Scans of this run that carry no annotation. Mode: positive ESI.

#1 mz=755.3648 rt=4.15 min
268.1320, 1000 / 269.1347, 212 / 301.1563, 526 / 343.1639, 834 / 344.1683, 291
357.2769, 152 / 391.2014, 79 / 393.2202, 151 / 403.2051, 92 / 445.2146, 192
461.2329, 78 / 466.2061, 80 / 507.2318, 93 / 568.2944, 78 / 569.2722, 88
591.3192, 232 / 592.3190, 103 / 630.2909, 148

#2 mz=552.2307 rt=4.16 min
395.2280, 193 / 413.2378, 545 / 414.2435, 140 / 429.2310, 135 / 430.2325, 91
431.2458, 434 / 447.2425, 176 / 449.2600, 184 / 493.1955, 397 / 494.1990, 99
511.2022, 319 / 527.2020, 411 / 528.1979, 92 / 529.2139, 1000 / 530.2224, 273
531.2155, 143 / 547.2208, 176 / 550.3026, 86

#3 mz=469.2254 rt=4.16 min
81.0672, 38 / 119.0844, 30 / 133.1005, 30 / 141.0723, 37 / 147.1198, 59
149.1402, 32 / 161.1347, 32 / 227.1425, 33 / 235.1636, 34 / 309.2571, 33
337.2513, 71 / 355.2622, 200 / 356.2604, 31 / 371.2592, 1000 / 372.2606, 354
373.2733, 108 / 467.2738, 33 / 469.2273, 359

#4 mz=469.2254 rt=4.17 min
81.0681, 41 / 119.0851, 40 / 145.1034, 40 / 147.1181, 33 / 149.0948, 30
157.0977, 40 / 159.1189, 39 / 177.1279, 34 / 211.1489, 35 / 213.1708, 34
235.1739, 50 / 269.1880, 35 / 355.2623, 192 / 356.2635, 52 / 371.2570, 1000
372.2646, 312 / 373.2708, 150 / 469.2269, 309

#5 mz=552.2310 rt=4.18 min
323.1331, 91 / 395.2337, 211 / 396.2302, 127 / 411.2210, 92 / 413.2368, 398
414.2375, 115 / 447.2401, 178 / 448.2481, 94 / 449.2585, 155 / 493.1961, 149
494.1943, 101 / 509.1912, 108 / 511.1987, 257 / 527.2009, 216 / 528.2004, 106
529.2147, 1000 / 530.2133, 292 / 547.2243, 99

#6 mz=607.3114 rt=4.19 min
148.0756, 375 / 149.0823, 72 / 166.0863, 1000 / 167.0891, 110 / 180.1016, 143
273.1607, 146 / 291.1707, 765 / 292.1730, 161 / 299.1375, 139 / 303.1662, 119
357.1466, 132 / 452.2130, 78 / 480.2127, 199 / 481.2108, 61 / 482.2285, 104
587.2809, 75 / 605.2989, 76 / 607.3146, 711

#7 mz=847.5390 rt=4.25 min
149.1318, 21 / 161.1326, 50 / 175.1476, 22 / 195.1387, 21 / 247.1679, 45
339.2680, 48 / 355.2639, 52 / 357.2787, 1000 / 358.2837, 249 / 359.2845, 27
373.2772, 45 / 375.2898, 102 / 376.2999, 27

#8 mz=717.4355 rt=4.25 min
121.0617, 136 / 133.0844, 94 / 147.0804, 167 / 173.1039, 109 / 181.1236, 80
187.1075, 82 / 207.1384, 96 / 267.1774, 372 / 295.2054, 169 / 296.2057, 76
323.2023, 200 / 341.2098, 288 / 342.2184, 116 / 357.2772, 203 / 359.2224, 1000
360.2255, 538 / 397.2738, 100 / 717.4337, 84

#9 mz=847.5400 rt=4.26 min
135.1176, 34 / 147.1161, 28 / 149.1321, 27 / 161.1311, 24 / 175.1476, 33
195.1401, 40 / 201.1619, 26 / 207.1371, 23 / 215.1781, 25 / 235.1704, 22
243.2122, 29 / 339.2686, 63 / 357.2783, 1000 / 358.2816, 198 / 359.2869, 32
375.2868, 139 / 376.2943, 28 / 750.5816, 24

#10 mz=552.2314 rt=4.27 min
161.1294, 65 / 357.2772, 98 / 395.2284, 121 / 396.2294, 101 / 413.2379, 462
414.2406, 91 / 431.2452, 339 / 432.2447, 130 / 449.2632, 139 / 493.1861, 175
494.1994, 89 / 511.2079, 354 / 512.2145, 93 / 513.2028, 110 / 529.2144, 1000
530.2153, 305 / 531.2183, 64 / 547.2216, 234

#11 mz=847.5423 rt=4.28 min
159.1138, 23 / 161.1291, 27 / 167.1036, 26 / 175.1519, 31 / 195.1387, 30
215.1807, 34 / 247.1683, 35 / 261.1813, 23 / 264.2043, 23 / 276.2045, 34
339.2654, 71 / 357.1953, 23 / 357.2799, 1000 / 358.2810, 265 / 359.2823, 31
375.2865, 113 / 376.2887, 45 / 749.5724, 40

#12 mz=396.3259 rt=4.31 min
87.0899, 16 / 96.0413, 14 / 125.0821, 16 / 152.1470, 15 / 162.8547, 16
226.1250, 17 / 227.1115, 16 / 268.2054, 15 / 271.1675, 16 / 289.2079, 14
310.0810, 14 / 334.1517, 17 / 356.3183, 14 / 359.2711, 18 / 377.2703, 22
381.2947, 16 / 394.2784, 21 / 396.3261, 1000

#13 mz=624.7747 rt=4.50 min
246.9209, 24 / 311.9536, 23 / 343.1656, 213 / 344.1696, 50 / 393.9729, 36
455.9864, 28 / 466.2371, 40 / 467.2430, 30 / 475.9931, 28 / 477.9889, 38
528.1478, 82 / 530.1438, 35 / 540.0035, 70 / 558.0206, 26 / 591.3190, 138
592.3233, 75 / 622.0291, 1000 / 623.0330, 189

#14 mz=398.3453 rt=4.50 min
157.1027, 7 / 357.2788, 11 / 382.3171, 6 / 396.3270, 125 / 398.3421, 1000

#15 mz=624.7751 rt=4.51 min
247.9334, 31 / 343.1657, 421 / 344.1699, 94 / 361.0896, 32 / 405.0781, 30
423.0853, 31 / 466.2349, 58 / 467.2376, 56 / 528.1475, 146 / 529.1516, 40
530.1421, 71 / 532.1436, 41 / 540.0038, 69 / 558.0168, 41 / 591.3196, 267
592.3202, 85 / 622.0297, 1000 / 623.0320, 197

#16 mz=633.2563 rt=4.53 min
124.0760, 77 / 144.0738, 88 / 188.1013, 72 / 198.1143, 84 / 208.1165, 77
225.1051, 90 / 237.1071, 77 / 257.0788, 75 / 283.1091, 123 / 299.1383, 410
300.1393, 125 / 301.1172, 104 / 318.1200, 71 / 327.1396, 134 / 345.1487, 83
510.1611, 75 / 631.2336, 286 / 633.2590, 1000

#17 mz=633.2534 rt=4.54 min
133.0876, 130 / 177.1094, 233 / 221.1322, 113 / 255.1137, 90 / 283.1070, 88
299.1386, 410 / 301.1516, 163 / 321.1635, 96 / 327.1415, 113 / 345.1444, 173
347.1222, 116 / 355.2264, 88 / 383.1613, 108 / 429.1570, 103 / 528.1459, 113
629.3184, 91 / 631.2474, 311 / 633.2543, 1000

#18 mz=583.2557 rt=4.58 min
89.0608, 140 / 106.1126, 81 / 211.1161, 84 / 251.1099, 69 / 269.1272, 167
297.1230, 288 / 299.1420, 477 / 336.1667, 76 / 372.1423, 72 / 393.2210, 76
439.2077, 72 / 453.9650, 82 / 486.3405, 81 / 565.2409, 68 / 565.3407, 77
580.3502, 108 / 580.5772, 68 / 583.2578, 1000

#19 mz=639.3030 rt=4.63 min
164.1094, 43 / 257.1304, 158 / 285.1248, 49 / 301.1554, 641 / 302.1641, 162
303.1388, 100 / 329.1478, 180 / 383.1580, 51 / 401.1710, 95 / 413.1728, 59
429.1669, 490 / 430.1702, 61 / 431.1823, 201 / 432.1843, 63 / 516.2344, 279
517.2357, 96 / 637.2926, 73 / 639.3029, 1000

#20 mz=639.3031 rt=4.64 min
229.1354, 56 / 255.1489, 45 / 273.1581, 90 / 301.1538, 480 / 302.1548, 73
303.1364, 56 / 328.1435, 71 / 329.1468, 50 / 401.1702, 85 / 413.1706, 58
429.1678, 252 / 430.1682, 50 / 431.1825, 288 / 432.1863, 69 / 516.2386, 239
517.2395, 104 / 637.2973, 134 / 639.3043, 1000

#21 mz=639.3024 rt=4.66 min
209.1259, 82 / 241.1341, 64 / 257.1308, 87 / 285.1238, 62 / 300.1407, 62
301.1565, 494 / 302.1519, 103 / 329.1523, 199 / 357.1838, 54 / 401.1721, 76
429.1655, 294 / 430.1657, 131 / 431.1795, 242 / 516.2375, 186 / 517.2496, 56
636.2603, 57 / 637.2925, 213 / 639.3029, 1000

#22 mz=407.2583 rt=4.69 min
81.0700, 109 / 119.0868, 126 / 121.0634, 165 / 123.1010, 109 / 124.0791, 101
133.0981, 183 / 135.1151, 161 / 141.0892, 133 / 147.0779, 165 / 147.1135, 188
156.1075, 116 / 173.0934, 178 / 185.1147, 136 / 237.1237, 161 / 251.1386, 133
391.2565, 128 / 405.2810, 158 / 407.2607, 1000

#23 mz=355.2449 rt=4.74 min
83.0445, 31 / 117.0746, 56 / 124.0739, 43 / 131.0921, 38 / 133.1012, 39
145.0504, 33 / 147.1171, 38 / 159.0726, 42 / 159.1167, 57 / 173.1043, 48
204.9257, 49 / 231.1495, 52 / 257.0172, 33 / 323.1078, 52 / 335.2122, 39
353.0383, 39 / 353.1691, 44 / 355.2471, 1000

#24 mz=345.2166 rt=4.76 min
121.0632, 84 / 146.0534, 63 / 159.1146, 68 / 172.0378, 50 / 184.0744, 138
185.0720, 70 / 187.1475, 56 / 199.1158, 56 / 207.0786, 63 / 216.0669, 74
219.0763, 167 / 220.0822, 60 / 284.2018, 143 / 285.1952, 356 / 286.1990, 115
303.8394, 50 / 310.1702, 57 / 345.2161, 1000

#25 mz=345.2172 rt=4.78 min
146.0600, 84 / 147.0622, 49 / 161.0663, 26 / 169.0835, 24 / 170.0595, 27
172.0378, 33 / 184.0751, 100 / 185.0731, 52 / 187.0872, 24 / 198.0933, 24
199.0874, 64 / 206.0665, 34 / 216.0684, 43 / 219.0775, 140 / 284.1990, 84
285.1982, 226 / 286.1993, 55 / 345.2169, 1000

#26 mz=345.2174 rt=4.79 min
146.0590, 83 / 147.0587, 55 / 162.0548, 24 / 170.0654, 32 / 172.0389, 25
184.0752, 87 / 198.0901, 24 / 200.0923, 28 / 201.0667, 28 / 206.0659, 37
216.0672, 30 / 219.0752, 72 / 284.2040, 50 / 285.1977, 280 / 286.1985, 29
327.2063, 27 / 343.2101, 81 / 345.2183, 1000

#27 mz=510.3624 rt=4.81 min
147.1208, 163 / 219.1395, 179 / 255.2113, 166 / 268.2101, 161 / 339.2654, 184
397.3128, 292 / 413.3118, 142 / 414.3337, 155 / 473.3116, 147 / 475.3120, 161
475.3319, 163 / 476.3266, 247 / 492.3545, 150 / 493.3339, 176 / 494.3437, 176
508.2554, 153 / 508.3448, 616 / 510.3589, 1000

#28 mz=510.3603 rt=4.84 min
121.0994, 84 / 147.1137, 123 / 199.1432, 90 / 201.1659, 105 / 255.2094, 86
397.3072, 203 / 398.3206, 103 / 429.2953, 95 / 457.3262, 98 / 467.2150, 87
467.2771, 496 / 468.2816, 94 / 475.3180, 94 / 493.3254, 106 / 507.3359, 101
508.2631, 92 / 508.3411, 331 / 510.3580, 1000

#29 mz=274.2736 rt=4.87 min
85.0630, 28 / 106.0848, 28 / 116.0564, 26 / 121.0628, 29 / 158.0568, 28
159.0687, 60 / 161.1283, 29 / 162.0542, 23 / 175.0596, 33 / 181.1545, 27
186.0882, 31 / 215.0983, 22 / 249.2837, 25 / 252.1402, 27 / 256.2251, 29
256.2636, 63 / 263.1356, 27 / 274.2760, 1000

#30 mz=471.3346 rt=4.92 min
89.0588, 31 / 119.0849, 28 / 133.0863, 46 / 171.1382, 1000 / 172.1438, 50
177.1105, 32 / 453.3070, 177 / 469.2168, 25 / 469.2967, 46 / 471.3299, 54

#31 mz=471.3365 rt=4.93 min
89.0582, 60 / 133.0876, 61 / 171.1380, 1000 / 172.1400, 98 / 183.1173, 23
185.1318, 25 / 239.1609, 21 / 298.2939, 20 / 303.2179, 21 / 453.3087, 163
454.3145, 30 / 465.2500, 22 / 469.2934, 97 / 471.3407, 68

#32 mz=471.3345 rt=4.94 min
89.0573, 69 / 133.0850, 90 / 171.1377, 1000 / 172.1423, 165 / 173.1308, 38
177.1187, 52 / 221.1617, 34 / 225.0070, 34 / 285.1890, 37 / 285.2342, 33
297.2352, 37 / 453.3051, 274 / 454.3097, 52 / 455.3234, 34 / 465.2592, 44
468.2855, 34 / 469.2929, 229 / 471.3327, 93

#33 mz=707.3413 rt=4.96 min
133.0832, 122 / 274.1821, 127 / 385.1771, 238 / 397.1544, 115 / 398.1599, 174
413.1807, 179 / 441.1813, 292 / 445.2053, 115 / 457.1765, 360 / 458.1830, 1000
459.1892, 744 / 460.2010, 278 / 582.2620, 332 / 583.2542, 235 / 611.2357, 141
663.3627, 115 / 704.4844, 125 / 707.3405, 678

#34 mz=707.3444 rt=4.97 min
195.1141, 81 / 273.1306, 55 / 355.2654, 57 / 369.2356, 57 / 373.2713, 80
393.2117, 64 / 413.2652, 54 / 439.1660, 74 / 441.1824, 89 / 442.1821, 61
457.1711, 281 / 458.1837, 458 / 459.1916, 424 / 460.1993, 134 / 582.2617, 218
583.2584, 114 / 705.4479, 81 / 707.3431, 1000

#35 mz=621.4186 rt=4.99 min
212.9133, 82 / 243.9407, 94 / 245.9356, 135 / 246.9210, 109 / 247.9327, 103
269.9344, 68 / 287.9488, 97 / 289.9432, 103 / 290.9265, 127 / 299.2607, 90
331.9531, 146 / 391.9733, 91 / 393.9680, 161 / 475.9907, 120 / 477.9925, 179
540.0070, 341 / 558.0190, 86 / 621.4218, 1000

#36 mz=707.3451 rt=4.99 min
155.0990, 134 / 355.2663, 143 / 356.2668, 102 / 357.1641, 126 / 373.2759, 115
385.1598, 146 / 386.1576, 106 / 391.2802, 191 / 397.1542, 112 / 409.2395, 122
413.2708, 171 / 431.1948, 123 / 441.1781, 372 / 457.1754, 252 / 458.1814, 1000
459.1883, 675 / 582.2603, 257 / 707.3353, 458

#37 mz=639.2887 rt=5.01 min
98.9796, 35 / 155.0096, 212 / 173.0201, 36 / 189.1169, 32 / 229.0455, 55
234.9795, 80 / 311.2554, 249 / 313.2733, 1000 / 314.2769, 131 / 315.2843, 33
401.0642, 52 / 429.2311, 43 / 449.2706, 35 / 563.3759, 38 / 621.2757, 73
635.3986, 71 / 636.3948, 44 / 639.2932, 105

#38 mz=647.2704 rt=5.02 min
133.0881, 89 / 143.0339, 66 / 155.0084, 72 / 170.0921, 63 / 171.1364, 626
173.1344, 58 / 255.1134, 64 / 269.0338, 71 / 271.1027, 57 / 299.1385, 530
300.1389, 104 / 301.1183, 125 / 315.0992, 57 / 325.2779, 366 / 327.1311, 59
441.1673, 86 / 629.4107, 95 / 647.2711, 1000

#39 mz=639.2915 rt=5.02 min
95.0829, 40 / 98.9830, 42 / 155.0090, 129 / 229.0482, 63 / 234.9792, 40
247.0574, 44 / 309.0055, 34 / 311.2583, 158 / 313.2732, 1000 / 314.2768, 155
315.2761, 83 / 343.1367, 65 / 383.0501, 35 / 401.0697, 39 / 621.2767, 46
635.4028, 45 / 637.3656, 48 / 639.2925, 150

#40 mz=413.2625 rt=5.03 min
93.0603, 51 / 103.0367, 44 / 119.0310, 46 / 145.0968, 62 / 149.1314, 85
197.1350, 49 / 210.0574, 61 / 259.1067, 56 / 266.0910, 42 / 267.1717, 51
269.1994, 45 / 285.1845, 63 / 313.2133, 82 / 377.2799, 62 / 379.2747, 44
395.2934, 115 / 396.2873, 46 / 413.2669, 1000

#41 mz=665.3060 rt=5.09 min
98.9812, 64 / 133.0853, 61 / 155.0113, 272 / 187.1460, 50 / 209.0707, 54
229.0487, 108 / 293.2149, 48 / 299.1363, 53 / 339.2928, 1000 / 340.2909, 334
369.1878, 47 / 403.8250, 46 / 493.2881, 58 / 615.3583, 51 / 648.3084, 50
663.3884, 54 / 663.4384, 61 / 665.3087, 113

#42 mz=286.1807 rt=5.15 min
109.0978, 25 / 132.0427, 36 / 158.0563, 66 / 159.0670, 49 / 160.0714, 22
162.0526, 33 / 172.0753, 21 / 175.0633, 21 / 183.0689, 75 / 184.0760, 94
185.0835, 26 / 196.0747, 34 / 198.0925, 202 / 199.0958, 38 / 227.1396, 25
240.1461, 26 / 258.1412, 33 / 286.1792, 1000

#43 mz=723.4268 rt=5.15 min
335.2288, 40 / 337.2261, 40 / 407.2963, 43 / 411.2518, 1000 / 412.2523, 207
413.2657, 36 / 445.2246, 109 / 446.2302, 28 / 493.2555, 22 / 702.2228, 27
721.3096, 29

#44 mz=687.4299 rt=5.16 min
121.1020, 88 / 159.1175, 125 / 199.1253, 84 / 274.2794, 101 / 277.1995, 92
336.2384, 133 / 345.1998, 84 / 349.0075, 107 / 353.2495, 320 / 354.2394, 97
371.2530, 187 / 372.2663, 161 / 389.2253, 141 / 389.2690, 1000 / 390.2670, 268
409.1599, 84 / 684.3010, 96 / 685.4060, 101

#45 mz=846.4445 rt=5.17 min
119.0849, 594 / 147.0803, 92 / 175.1455, 85 / 281.1414, 161 / 411.2504, 156
415.2096, 1000 / 416.2108, 159 / 417.2162, 95 / 432.2371, 261 / 433.2352, 81
437.1907, 247 / 445.2276, 80 / 455.3154, 168 / 456.3256, 88 / 457.3317, 85
520.2621, 83 / 843.3863, 164 / 843.4475, 120

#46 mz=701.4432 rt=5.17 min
171.1180, 70 / 193.1208, 77 / 243.1800, 82 / 286.1841, 237 / 335.2384, 69
353.2462, 348 / 354.2481, 84 / 371.2604, 468 / 372.2600, 235 / 389.2687, 1000
390.2644, 152 / 401.2317, 68 / 405.1588, 63 / 406.2927, 88 / 407.2850, 163
408.2824, 69 / 698.4099, 64 / 699.3400, 74

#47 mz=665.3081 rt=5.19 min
103.0370, 53 / 121.1012, 53 / 155.0096, 176 / 176.9950, 44 / 229.0474, 91
247.0632, 57 / 301.1453, 68 / 335.1652, 73 / 337.2711, 50 / 339.2887, 1000
340.2929, 201 / 357.1529, 149 / 365.0780, 51 / 649.3102, 58 / 662.2720, 96
662.3268, 48 / 663.3606, 53 / 665.3120, 90

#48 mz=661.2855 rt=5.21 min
155.0091, 218 / 190.0841, 110 / 199.1542, 108 / 209.0967, 113 / 271.1465, 126
296.0845, 108 / 299.1407, 479 / 300.1434, 129 / 301.1249, 161 / 313.2784, 247
327.1384, 132 / 329.1683, 180 / 339.2869, 807 / 349.0004, 271 / 357.1465, 153
507.9441, 116 / 630.3083, 137 / 661.2869, 1000

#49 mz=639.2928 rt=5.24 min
98.9847, 32 / 155.0093, 127 / 211.0369, 28 / 229.0478, 47 / 234.9810, 44
247.0565, 107 / 309.0132, 57 / 311.2628, 34 / 313.2738, 1000 / 314.2741, 217
315.2876, 32 / 383.0512, 31 / 401.0606, 38 / 449.2785, 30 / 621.2706, 75
621.3135, 28 / 637.2808, 30 / 639.2932, 130

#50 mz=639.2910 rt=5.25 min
155.0119, 163 / 159.1169, 23 / 173.0219, 30 / 199.1447, 59 / 229.0447, 71
234.9759, 26 / 247.0581, 38 / 309.0040, 33 / 313.2735, 1000 / 314.2772, 186
401.0592, 33 / 449.2700, 27 / 519.2545, 23 / 621.2767, 68 / 622.2888, 23
637.2838, 21 / 639.2921, 57

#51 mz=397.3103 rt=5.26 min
109.1021, 95 / 175.1018, 97 / 178.0956, 103 / 183.1186, 92 / 209.1298, 114
255.1768, 162 / 257.1811, 92 / 285.1853, 184 / 303.2438, 92 / 315.2327, 111
323.2388, 154 / 329.2464, 103 / 341.2505, 130 / 368.1696, 97 / 378.2380, 132
379.2997, 241 / 395.2997, 135 / 397.3135, 1000

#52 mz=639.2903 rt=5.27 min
155.0114, 196 / 211.0350, 22 / 229.0465, 58 / 234.9786, 42 / 247.0538, 27
309.0120, 27 / 313.2730, 1000 / 314.2771, 152 / 315.2820, 21 / 449.2698, 44
485.2879, 22 / 521.2428, 22 / 559.2725, 33 / 621.2993, 40 / 622.2809, 27
637.3046, 20 / 639.2886, 81

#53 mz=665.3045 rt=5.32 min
121.0991, 49 / 155.0112, 177 / 161.1364, 28 / 211.0368, 57 / 234.9769, 33
247.0550, 47 / 299.1309, 28 / 335.1337, 29 / 335.1613, 51 / 336.1723, 62
339.2886, 1000 / 340.2948, 256 / 357.1443, 65 / 383.0522, 40 / 401.0650, 35
647.2674, 44 / 662.2884, 48 / 665.3079, 92

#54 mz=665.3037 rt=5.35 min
89.0587, 41 / 147.0789, 35 / 155.0095, 190 / 173.0245, 63 / 229.0491, 97
234.9810, 47 / 247.0567, 84 / 272.1974, 71 / 335.1688, 55 / 339.2896, 1000
340.2958, 235 / 341.2932, 35 / 357.1467, 46 / 475.2791, 38 / 475.4902, 37
493.2924, 39 / 647.3026, 83 / 665.3078, 110

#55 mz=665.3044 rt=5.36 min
155.0086, 130 / 173.0174, 37 / 177.1115, 47 / 229.0477, 52 / 247.0578, 47
272.2018, 60 / 309.0151, 31 / 339.2433, 28 / 339.2893, 1000 / 340.2937, 189
341.2976, 92 / 357.1443, 107 / 475.2908, 33 / 476.2788, 37 / 493.2963, 33
560.3565, 29 / 647.2949, 76 / 648.3099, 40

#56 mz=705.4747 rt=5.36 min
119.0841, 71 / 133.0862, 70 / 185.1345, 68 / 189.1673, 81 / 227.1781, 73
235.1695, 75 / 267.2137, 79 / 272.1982, 68 / 288.2003, 91 / 337.2487, 207
339.2653, 76 / 355.2620, 1000 / 356.2669, 380 / 357.2788, 848 / 358.2799, 284
373.2732, 850 / 374.2767, 195 / 375.2862, 148

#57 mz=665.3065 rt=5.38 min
81.0685, 38 / 155.0106, 229 / 211.0345, 52 / 229.0449, 80 / 234.9742, 79
247.0543, 95 / 272.2004, 64 / 309.0138, 75 / 335.1712, 69 / 339.2878, 1000
340.2913, 369 / 357.1465, 143 / 401.0586, 61 / 475.2862, 41 / 629.2916, 38
647.3039, 117 / 648.3099, 48 / 665.3041, 86

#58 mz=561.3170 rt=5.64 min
139.1000, 356 / 145.1021, 327 / 149.1247, 394 / 151.1109, 538 / 174.0825, 327
201.1629, 1000 / 203.1755, 442 / 217.1799, 327 / 227.2032, 596 / 229.1924, 385
393.2219, 327 / 501.2609, 730 / 543.2261, 471 / 545.4465, 346 / 555.4547, 346
558.2990, 558 / 558.3705, 933 / 559.3726, 615

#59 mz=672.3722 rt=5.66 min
98.9854, 152 / 133.0840, 159 / 162.0743, 714 / 169.1003, 137 / 177.1124, 132
199.1715, 452 / 200.1707, 128 / 265.2585, 150 / 339.2895, 1000 / 340.2980, 256
349.1816, 185 / 493.2839, 137 / 511.3082, 156 / 609.2798, 196 / 669.3140, 498
669.4056, 126 / 670.3204, 379 / 672.3767, 718

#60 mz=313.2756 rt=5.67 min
81.0691, 120 / 85.1049, 70 / 114.1293, 97 / 123.1174, 65 / 129.0722, 70
147.0671, 74 / 172.0752, 68 / 184.0747, 90 / 187.1134, 88 / 193.1886, 68
196.0755, 122 / 211.0825, 77 / 279.1959, 68 / 283.1544, 72 / 293.2044, 79
294.1679, 86 / 296.2530, 131 / 313.2719, 1000

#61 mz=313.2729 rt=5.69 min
83.0845, 83 / 95.0842, 118 / 103.9510, 77 / 107.0869, 56 / 149.0561, 75
169.1564, 66 / 181.0899, 58 / 183.1150, 129 / 188.9186, 58 / 197.1551, 58
217.0711, 58 / 248.2497, 58 / 254.2575, 71 / 275.2774, 60 / 293.2211, 58
296.2598, 77 / 311.1470, 66 / 313.2739, 1000

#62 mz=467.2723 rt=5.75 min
109.0988, 27 / 111.1182, 23 / 155.0113, 89 / 216.0633, 113 / 227.2046, 27
251.2347, 31 / 294.2796, 125 / 295.2812, 39 / 313.2694, 85 / 314.2767, 34
325.2082, 25 / 325.2740, 1000 / 326.2751, 273 / 327.2752, 38 / 405.2393, 93
448.2849, 130 / 449.2704, 49 / 465.2758, 33

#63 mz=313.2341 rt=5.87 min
115.9982, 11 / 133.1057, 11 / 159.0667, 14 / 165.1244, 11 / 173.0792, 12
174.0869, 12 / 183.0554, 11 / 184.0745, 22 / 186.0556, 19 / 198.0923, 29
202.1678, 11 / 205.0753, 10 / 221.1533, 13 / 235.0811, 13 / 268.3006, 11
278.2759, 11 / 285.1495, 11 / 313.2350, 1000

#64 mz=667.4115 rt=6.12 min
87.0416, 255 / 89.0586, 1000 / 133.0850, 727 / 144.0762, 238 / 146.0928, 209
166.0886, 215 / 177.1109, 566 / 188.1028, 201 / 221.1375, 240 / 232.1313, 198
291.2339, 375 / 407.2050, 214 / 451.2246, 201 / 659.7488, 266 / 661.7364, 228
665.4232, 728 / 665.7582, 619 / 667.4052, 815

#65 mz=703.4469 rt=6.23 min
87.0426, 42 / 89.0591, 183 / 133.0851, 223 / 177.1117, 133 / 221.1385, 67
227.2001, 1000 / 228.2038, 106 / 247.2053, 54 / 291.2322, 72 / 451.2318, 44
685.4744, 92 / 686.4810, 40 / 691.9543, 49 / 694.9333, 46 / 700.4705, 160
700.9719, 208 / 701.4713, 54 / 703.4470, 361

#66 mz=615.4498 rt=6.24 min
89.0590, 89 / 133.0853, 97 / 177.1119, 51 / 221.1390, 22 / 227.2004, 1000
228.2042, 152 / 597.4193, 139 / 598.4230, 38 / 612.4174, 21 / 615.4534, 131

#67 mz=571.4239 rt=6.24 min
89.0585, 57 / 133.0853, 70 / 177.1120, 38 / 221.1383, 21 / 227.2004, 1000
228.2043, 133 / 553.3948, 148 / 554.3976, 54 / 571.4233, 93

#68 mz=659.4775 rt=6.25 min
87.0429, 24 / 89.0590, 132 / 121.0635, 25 / 133.0851, 130 / 177.1121, 62
221.1373, 28 / 227.2004, 1000 / 228.2030, 146 / 247.2075, 26 / 291.2312, 31
641.4465, 78 / 642.4511, 32 / 647.9327, 22 / 650.4094, 24 / 656.4420, 45
656.9438, 35 / 659.4746, 134

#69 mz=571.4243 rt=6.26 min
89.0588, 45 / 133.0850, 82 / 177.1106, 42 / 227.2003, 1000 / 228.2041, 157
553.3948, 162 / 554.3984, 53 / 571.4222, 104

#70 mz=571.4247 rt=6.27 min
89.0587, 61 / 133.0851, 71 / 177.1112, 34 / 227.2001, 1000 / 228.2036, 145
553.3937, 181 / 554.3973, 53 / 571.4241, 105

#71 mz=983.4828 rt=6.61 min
133.0863, 40 / 541.3459, 35 / 564.3362, 53 / 623.3585, 45 / 683.3757, 70
684.3785, 55 / 743.3990, 56 / 744.3984, 37 / 803.4073, 47 / 804.4224, 38
863.4505, 112 / 864.4367, 41 / 923.4617, 136 / 924.4899, 78 / 979.5135, 62
980.5026, 90 / 981.5020, 378 / 983.4852, 1000

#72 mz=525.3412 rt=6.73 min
86.9998, 39 / 103.0754, 44 / 117.0874, 65 / 121.0631, 34 / 131.0733, 50
143.8940, 49 / 149.1309, 46 / 180.1048, 37 / 255.2333, 81 / 259.1641, 38
302.1634, 39 / 367.2562, 38 / 509.4055, 73 / 522.3416, 72 / 522.4395, 41
523.3397, 61 / 523.3896, 60 / 525.3415, 1000

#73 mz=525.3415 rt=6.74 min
81.0287, 23 / 89.0608, 62 / 103.0755, 23 / 134.1028, 30 / 135.1199, 36
155.0974, 22 / 221.1408, 34 / 255.2346, 28 / 327.1979, 23 / 470.2743, 23
505.2580, 24 / 505.3277, 26 / 509.4080, 66 / 510.4045, 23 / 510.4457, 22
522.3580, 52 / 523.3356, 27 / 525.3409, 1000

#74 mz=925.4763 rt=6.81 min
505.3345, 55 / 565.3452, 51 / 566.3704, 51 / 621.3704, 51 / 625.3690, 133
685.3926, 88 / 686.4005, 56 / 744.4368, 43 / 746.4317, 53 / 805.4358, 92
806.4404, 63 / 865.4577, 176 / 866.4675, 87 / 921.4849, 201 / 922.0003, 159
922.5157, 48 / 923.4944, 363 / 925.4796, 1000

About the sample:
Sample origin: Homo sapiens
Acquired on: maXis impact HD
Extract: 90% ethanol-water
Method: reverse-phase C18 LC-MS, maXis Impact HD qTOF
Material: stool (fecal swab)
Dataset: American Gut Phase 1 - Metabolomics
Repository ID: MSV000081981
